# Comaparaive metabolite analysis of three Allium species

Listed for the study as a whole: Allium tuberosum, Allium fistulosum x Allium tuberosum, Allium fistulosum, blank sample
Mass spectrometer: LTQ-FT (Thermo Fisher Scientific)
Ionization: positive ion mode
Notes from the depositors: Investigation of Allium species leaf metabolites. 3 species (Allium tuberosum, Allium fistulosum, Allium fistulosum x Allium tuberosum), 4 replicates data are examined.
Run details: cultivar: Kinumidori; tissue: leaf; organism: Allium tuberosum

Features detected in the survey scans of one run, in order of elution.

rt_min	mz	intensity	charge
43.38	818.917	1.6e4	-
43.40	813.466	3.3e4	1
43.40	1056.564	2.1e4	-
43.43	1139.013	2.2e4	-
43.43	862.743	2.1e4	-
43.43	481.157	2.0e4	-
43.46	1137.638	4.9e4	-
43.46	1241.494	2.7e4	-
43.46	1138.383	1.4e4	-
43.49	621.261	9.7e4	-
43.49	1138.679	4.0e4	-
43.49	610.296	3.4e4	-
43.49	1136.969	2.4e4	-
43.52	378.029	3.2e4	-
43.55	1229.550	5.7e4	1
43.55	480.158	5.4e4	-
43.55	1243.546	5.1e4	1
43.55	537.158	1.5e4	-
43.57	391.109	6.7e4	-
43.57	623.279	4.1e4	-
43.57	866.737	3.9e4	-
43.57	622.264	2.5e4	-
43.57	1241.585	1.8e4	-
43.57	517.338	1.7e4	-
43.60	376.032	3.6e4	-
43.60	483.050	1.8e4	-
43.60	1056.563	1.5e4	-
43.63	390.107	2.1e4	-
43.63	554.168	1.5e4	-
43.66	469.354	7.4e4	1
43.66	391.111	6.3e4	-
43.66	311.995	1.6e4	-
43.66	540.622	1.5e4	-
43.69	309.998	3.4e4	-
43.69	548.336	3.3e4	-
43.69	224.012	2.7e4	-
43.69	1231.557	2.6e4	-
43.69	1242.497	2.3e4	-
43.69	811.439	1.9e4	-
43.72	556.174	3.8e4	-
43.72	811.387	1.9e4	-
43.75	469.354	6.4e4	1
43.75	389.117	3.7e4	-
43.75	673.325	3.3e4	-
43.75	812.422	2.3e4	-
43.75	541.275	1.6e4	-
43.77	672.425	2.3e4	-
43.77	813.466	2.3e4	-
43.83	249.206	3.7e4	-
43.83	810.872	1.9e4	-
43.83	380.026	1.7e4	-
43.83	1056.813	1.4e4	-
43.89	758.543	1.7e4	-
43.89	758.588	1.6e4	-
43.92	777.235	1.7e4	-
43.94	540.940	2.8e4	-
43.94	224.012	2.2e4	-
43.97	654.435	3.7e4	-
44.00	1134.748	1.5e4	-
44.03	391.109	7.2e4	-
44.03	235.176	2.2e4	-
44.05	810.884	3.0e4	-
44.05	376.031	2.8e4	-
44.08	553.262	1.8e4	-
44.11	391.264	3.4e4	-
44.14	804.541	1.5e4	-
44.17	382.030	3.3e4	-
44.19	758.555	2.4e4	-
44.22	345.282	1.8e4	-
44.25	376.032	4.2e4	-
44.25	687.287	2.1e4	-
44.25	609.312	2.0e4	-
44.25	520.139	1.8e4	-
44.28	810.400	9.5e4	-
44.28	537.142	2.7e4	-
44.31	512.274	2.4e4	-
44.31	554.169	1.8e4	-
44.34	280.248	1.7e4	-
44.37	236.184	9.6e4	1
44.37	741.528	2.7e4	-
44.37	390.107	2.2e4	-
44.37	380.026	1.4e4	-
44.49	810.382	4.0e4	1
44.49	601.426	3.6e4	1
44.49	359.749	1.6e4	-
44.49	481.158	1.6e4	-
44.52	716.525	2.3e4	-
44.52	818.917	2.1e4	-
44.52	625.277	1.5e4	-
44.55	610.296	3.5e4	-
44.55	537.142	2.9e4	-
44.58	391.263	1.6e4	-
44.61	810.884	2.9e4	2
44.64	619.437	2.9e4	-
44.64	1134.748	1.5e4	-
44.67	609.240	1.9e4	-
44.67	269.810	1.5e4	-
44.67	1139.693	1.5e4	-
44.70	465.128	8.3e4	1
44.70	391.109	8.2e4	-
44.70	714.509	3.8e4	1
44.70	705.422	2.7e4	-
44.70	539.618	1.8e4	-
44.70	269.814	1.4e4	-
44.73	389.116	4.5e4	-
44.73	810.436	4.1e4	-
44.73	540.605	2.5e4	-
44.73	215.850	1.7e4	-
44.73	297.137	1.6e4	-
44.77	382.030	2.9e4	-
44.77	359.746	1.6e4	-
44.79	718.467	4.0e4	-
44.79	676.420	3.3e4	-
44.79	315.093	2.9e4	-
44.79	786.603	1.6e4	-
44.82	391.109	8.3e4	-
44.82	660.425	6.9e4	1
44.82	280.248	1.6e4	-
44.85	702.472	3.6e4	-
44.88	541.615	1.6e4	-
44.92	759.575	8.9e4	-
44.92	634.410	8.2e4	-
44.92	609.313	2.0e4	-
44.92	785.590	2.0e4	-
44.92	607.267	1.6e4	-
44.92	810.842	1.6e4	-
44.95	694.468	2.5e4	-
44.95	633.416	1.7e4	-
44.98	541.282	5.0e4	-
45.01	376.042	6.2e4	-
45.01	758.588	1.6e4	-
45.04	519.140	6.0e4	-
45.04	740.524	5.8e4	-
45.04	359.750	1.9e4	-
45.07	780.556	1.6e4	-
45.07	783.575	1.5e4	-
45.07	378.024	1.5e4	-
45.10	249.206	3.5e4	-
45.10	812.422	2.3e4	-
45.13	236.184	9.8e4	1
45.13	480.158	5.5e4	1
45.13	378.029	3.7e4	-
45.16	391.109	8.1e4	-
45.16	376.032	4.4e4	-
45.16	811.406	3.8e4	-
45.16	464.123	1.8e4	-
45.16	539.619	1.5e4	-
45.19	266.233	2.3e4	-
45.19	1102.669	1.5e4	1
45.22	539.630	1.7e4	-
45.22	811.439	1.7e4	-
45.28	389.117	4.4e4	-
45.28	380.027	2.8e4	-
45.28	685.418	2.4e4	-
45.31	537.159	1.9e4	-
45.34	818.917	1.8e4	-
45.37	610.296	3.3e4	-
45.37	496.258	2.5e4	-
45.37	758.544	1.5e4	-
45.40	1140.623	2.0e4	-
45.40	810.875	1.9e4	-
45.43	618.430	1.0e5	1
45.43	601.416	6.3e4	1
45.43	617.423	3.4e4	1
45.43	497.261	1.4e4	-
45.46	463.125	5.8e4	-
45.46	371.102	2.8e4	-
45.46	565.406	2.5e4	-
45.46	583.407	1.5e4	-
45.46	391.285	1.5e4	-
45.49	378.029	4.1e4	-
45.49	1140.701	1.5e4	-
45.53	389.117	4.7e4	-
45.53	280.249	1.8e4	-
45.56	955.650	1.8e4	-
45.59	668.179	2.0e4	-
45.62	496.760	4.7e4	2
45.62	280.249	1.8e4	-
45.65	1313.630	1.6e4	-
45.68	391.109	8.4e4	-
45.71	378.029	4.0e4	-
45.74	376.033	9.5e4	-
45.74	496.258	5.9e4	-
45.74	381.036	5.0e4	-
45.74	308.001	4.1e4	-
45.74	495.760	2.3e4	2
45.74	1432.852	2.0e4	2
45.77	964.055	3.6e4	-
45.77	975.550	3.3e4	1
45.77	392.109	1.6e4	-
45.77	957.630	1.5e4	-
45.86	937.617	6.1e4	-
45.86	959.577	4.7e4	1
45.86	615.481	2.7e4	-
45.89	938.573	6.9e4	1
45.89	614.498	6.5e4	-
45.89	463.137	4.1e4	-
45.89	775.468	2.6e4	-
45.89	949.080	2.5e4	-
45.89	1262.707	2.3e4	-
45.89	775.589	1.6e4	-
45.92	957.570	5.6e4	-
45.92	938.554	3.2e4	1
45.92	758.556	2.8e4	-
45.92	1312.630	2.1e4	-
45.92	1099.648	1.6e4	-
45.95	964.554	1.1e5	1
45.95	775.508	8.6e4	1
45.95	1102.704	8.2e4	-
45.95	1279.216	4.8e4	-
45.95	308.001	4.6e4	-
45.95	775.570	3.9e4	-
45.95	382.030	3.3e4	-
45.95	614.508	2.6e4	-
45.95	643.212	1.6e4	-
45.98	852.810	2.5e4	-
45.98	335.258	2.2e4	-
45.98	1433.855	2.2e4	-
45.98	596.477	1.8e4	-
46.01	938.621	3.7e4	1
46.01	654.499	1.9e4	-
46.01	1119.696	1.6e4	-
46.01	311.995	1.5e4	-
46.04	776.526	8.6e4	1
46.04	937.639	2.9e4	1
46.04	1120.738	2.5e4	-
46.04	198.185	1.9e4	-
46.07	758.530	2.4e4	-
46.07	1434.353	2.1e4	-
46.07	497.261	1.4e4	-
46.10	609.293	9.3e4	-
46.10	956.566	6.8e4	2
46.10	966.057	6.3e4	-
46.10	1007.648	5.3e4	-
46.10	1279.717	4.2e4	-
46.10	249.206	3.4e4	-
46.10	853.145	3.3e4	-
46.10	1118.692	1.6e4	-
46.10	1165.341	1.6e4	-
46.13	1118.730	8.3e4	-
46.13	378.040	6.1e4	-
46.13	1133.749	5.8e4	1
46.13	968.636	5.1e4	-
46.13	1103.708	3.2e4	-
46.13	1261.703	2.6e4	-
46.13	704.213	2.2e4	-
46.13	488.265	1.4e4	2
46.16	377.042	1.1e5	-
46.16	613.505	6.0e4	-
46.16	595.474	5.3e4	-
46.16	707.439	3.9e4	-
46.16	778.549	3.1e4	-
46.16	1425.366	2.3e4	-
46.16	1021.663	2.2e4	-
46.16	954.647	2.2e4	-
46.16	954.576	2.2e4	1
46.16	777.236	1.5e4	-
46.20	1101.700	1.1e5	-
46.20	775.555	1.0e5	1
46.20	614.498	6.3e4	1
46.20	488.774	6.1e4	-
46.20	674.442	4.7e4	-
46.20	937.489	1.7e4	-
46.20	832.574	1.5e4	-
46.23	937.549	5.7e4	1
46.23	480.284	2.0e4	-
46.23	315.094	1.7e4	-
46.23	1132.707	1.5e4	-
46.26	1132.746	8.5e4	-
46.26	496.258	4.5e4	-
46.26	770.463	4.3e4	-
46.26	954.594	3.8e4	1
46.26	940.603	3.5e4	-
46.26	776.512	3.5e4	-
46.26	264.091	1.4e4	-
46.26	964.529	1.4e4	-
46.29	1119.733	5.9e4	-
46.29	757.528	5.8e4	-
46.29	655.515	5.5e4	-
46.29	956.626	5.1e4	-
46.29	969.639	2.7e4	-
46.29	537.159	2.4e4	-
46.29	958.072	2.3e4	-
46.29	810.385	2.0e4	-
46.32	812.511	4.2e4	-
46.32	1008.651	3.0e4	-
46.32	967.056	2.2e4	-
46.32	1280.721	2.1e4	-
46.35	488.272	9.3e4	-
46.35	1278.714	3.5e4	-
46.35	1314.628	2.4e4	-
46.35	1101.665	2.1e4	-
46.35	948.580	1.8e4	-
46.35	1022.667	1.6e4	-
46.35	965.030	1.5e4	-
46.38	382.030	3.0e4	-
46.38	610.296	2.5e4	-
46.38	1165.677	2.2e4	-
46.44	309.998	3.8e4	-
46.44	619.438	2.9e4	-
46.44	616.495	2.1e4	-
46.44	719.453	2.0e4	-
46.47	631.399	1.5e4	-
46.47	687.186	1.5e4	-
46.50	489.276	2.4e4	-
46.50	376.028	1.7e4	-
46.53	691.445	4.9e4	1
46.53	888.537	3.7e4	1
46.53	673.434	2.3e4	-
46.53	707.439	1.7e4	-
46.53	852.810	1.5e4	-
46.56	853.477	2.9e4	1
46.59	674.442	3.1e4	-
46.59	776.494	1.6e4	-
46.62	777.236	2.4e4	-
46.62	938.622	2.4e4	-
46.71	618.431	7.1e4	1
46.71	565.406	4.6e4	-
46.71	495.761	2.3e4	-
46.71	464.125	2.0e4	-
46.74	601.416	3.7e4	1
46.74	1280.218	2.7e4	-
46.74	554.169	2.3e4	-
46.74	785.593	1.9e4	-
46.74	583.407	1.6e4	-
46.77	658.411	5.5e4	1
46.77	524.373	1.9e4	-
46.77	1313.633	1.4e4	-
46.81	700.458	4.7e4	1
46.81	1125.652	1.6e4	-
46.81	818.919	1.4e4	-
46.84	376.034	1.0e5	-
46.84	249.206	2.9e4	-
46.84	537.160	2.2e4	-
46.84	628.184	1.9e4	-
46.84	345.283	1.6e4	-
46.87	463.126	6.1e4	-
46.87	389.117	4.7e4	-
46.87	382.030	2.5e4	-
46.87	371.102	2.3e4	-
46.87	391.114	2.1e4	-
46.87	807.530	1.6e4	-
46.90	712.458	2.6e4	-
46.90	539.139	1.9e4	-
46.90	253.086	1.7e4	-
46.93	759.553	1.6e4	-
46.96	607.267	1.9e4	-
46.96	198.185	1.5e4	-
46.99	628.208	1.7e4	-
46.99	327.272	1.5e4	-
46.99	568.184	1.4e4	-
47.02	463.125	5.6e4	-
47.02	480.158	4.7e4	-
47.02	463.137	4.0e4	-
47.02	554.168	2.5e4	-
47.02	825.541	1.4e4	-
47.05	628.184	1.4e4	-
47.05	811.441	1.4e4	-
47.07	1071.574	3.5e4	3
47.07	811.406	2.7e4	-
47.10	609.293	1.1e5	-
47.10	537.142	3.5e4	-
47.10	541.617	1.8e4	-
47.13	565.406	4.2e4	-
47.13	652.421	3.9e4	-
47.15	634.410	3.8e4	-
47.15	694.468	3.7e4	1
47.15	810.377	2.6e4	-
47.15	810.939	2.5e4	-
47.18	635.433	8.8e4	1
47.18	376.043	5.9e4	1
47.18	609.314	1.5e4	-
47.18	842.566	1.5e4	-
47.21	611.158	1.8e4	-
47.23	740.526	5.6e4	-
47.23	280.249	2.6e4	-
47.23	1253.540	2.2e4	1
47.23	482.155	1.7e4	-
47.23	758.545	1.6e4	-
47.26	714.510	3.2e4	-
47.29	382.030	3.1e4	-
47.29	266.233	2.1e4	-
47.29	481.158	1.8e4	-
47.31	378.029	3.9e4	-
47.31	1243.713	2.3e4	-
47.31	744.557	1.9e4	-
47.31	743.195	1.7e4	-
47.34	463.125	5.9e4	-
47.34	1077.240	2.7e4	-
47.34	702.202	1.5e4	-
47.34	1141.626	1.4e4	-
47.36	760.579	2.3e4	-
47.36	812.424	1.9e4	-
47.36	327.272	1.7e4	-
47.36	641.574	1.6e4	-
47.36	716.540	1.4e4	-
47.39	1077.576	2.4e4	-
47.39	810.875	2.1e4	-
47.41	662.441	1.1e5	1
47.41	483.273	1.5e4	-
